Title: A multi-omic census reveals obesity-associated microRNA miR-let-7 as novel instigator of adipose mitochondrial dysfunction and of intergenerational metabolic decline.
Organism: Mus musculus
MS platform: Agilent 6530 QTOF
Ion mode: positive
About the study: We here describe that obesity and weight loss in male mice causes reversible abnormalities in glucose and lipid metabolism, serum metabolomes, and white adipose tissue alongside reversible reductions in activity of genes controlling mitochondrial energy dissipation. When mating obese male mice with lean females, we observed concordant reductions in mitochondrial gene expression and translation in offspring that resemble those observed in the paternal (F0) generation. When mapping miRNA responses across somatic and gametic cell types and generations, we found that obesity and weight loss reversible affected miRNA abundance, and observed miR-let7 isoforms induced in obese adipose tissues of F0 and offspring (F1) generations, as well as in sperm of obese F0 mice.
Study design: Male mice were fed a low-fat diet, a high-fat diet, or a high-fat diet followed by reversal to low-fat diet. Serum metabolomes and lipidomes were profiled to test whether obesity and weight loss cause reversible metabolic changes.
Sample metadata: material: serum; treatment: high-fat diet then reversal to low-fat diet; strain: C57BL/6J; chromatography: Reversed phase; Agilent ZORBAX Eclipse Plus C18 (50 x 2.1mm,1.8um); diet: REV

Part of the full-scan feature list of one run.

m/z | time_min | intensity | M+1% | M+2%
223.168 | 6.01 | 8.9e2 | - | -
337.163 | 6.01 | 7.0e2 | - | -
321.133 | 6.02 | 3.5e3 | - | -
133.101 | 6.02 | 8.4e2 | - | -
268.186 | 6.02 | 7.3e2 | - | -
263.129 | 6.02 | 4.1e3 | - | -
193.157 | 6.02 | 8.0e2 | - | -
266.152 | 6.03 | 1.9e3 | 29 | -
318.302 | 6.03 | 1.2e3 | - | -
625.243 | 6.04 | 1.4e3 | - | -
620.283 | 6.04 | 1.3e3 | 44 | -
233.117 | 6.04 | 1.1e3 | - | -
500.378 | 6.04 | 7.1e2 | - | -
274.144 | 6.05 | 1.7e3 | - | -
663.192 | 6.05 | 1.7e3 | 39 | -
625.237 | 6.05 | 1.5e3 | - | -
707.219 | 6.08 | 9.1e2 | - | -
664.310 | 6.08 | 7.7e2 | - | -
178.121 | 6.08 | 7.4e2 | - | -
279.096 | 6.08 | 2.1e3 | - | -
301.078 | 6.08 | 1.7e3 | - | -
90.508 | 6.08 | 9.7e2 | - | -
222.170 | 6.09 | 3.9e3 | - | -
270.315 | 6.09 | 2.6e3 | - | -
109.100 | 6.09 | 1.7e3 | - | -
669.268 | 6.09 | 9.7e2 | - | -
145.983 | 6.09 | 8.9e2 | - | -
708.329 | 6.09 | 7.7e2 | - | -
155.106 | 6.10 | 3.4e3 | - | -
342.372 | 6.10 | 2.1e3 | - | -
121.171 | 6.10 | 1.2e3 | - | -
735.270 | 6.10 | 1.2e3 | 47 | -
241.123 | 6.10 | 7.5e2 | - | -
300.289 | 6.10 | 7.5e2 | - | -
195.172 | 6.12 | 2.8e3 | - | -
373.272 | 6.12 | 9.9e2 | - | -
177.163 | 6.12 | 1.5e3 | - | -
378.246 | 6.13 | 6.9e2 | - | -
233.154 | 6.13 | 1.9e3 | - | -
366.242 | 6.14 | 1.1e3 | - | -
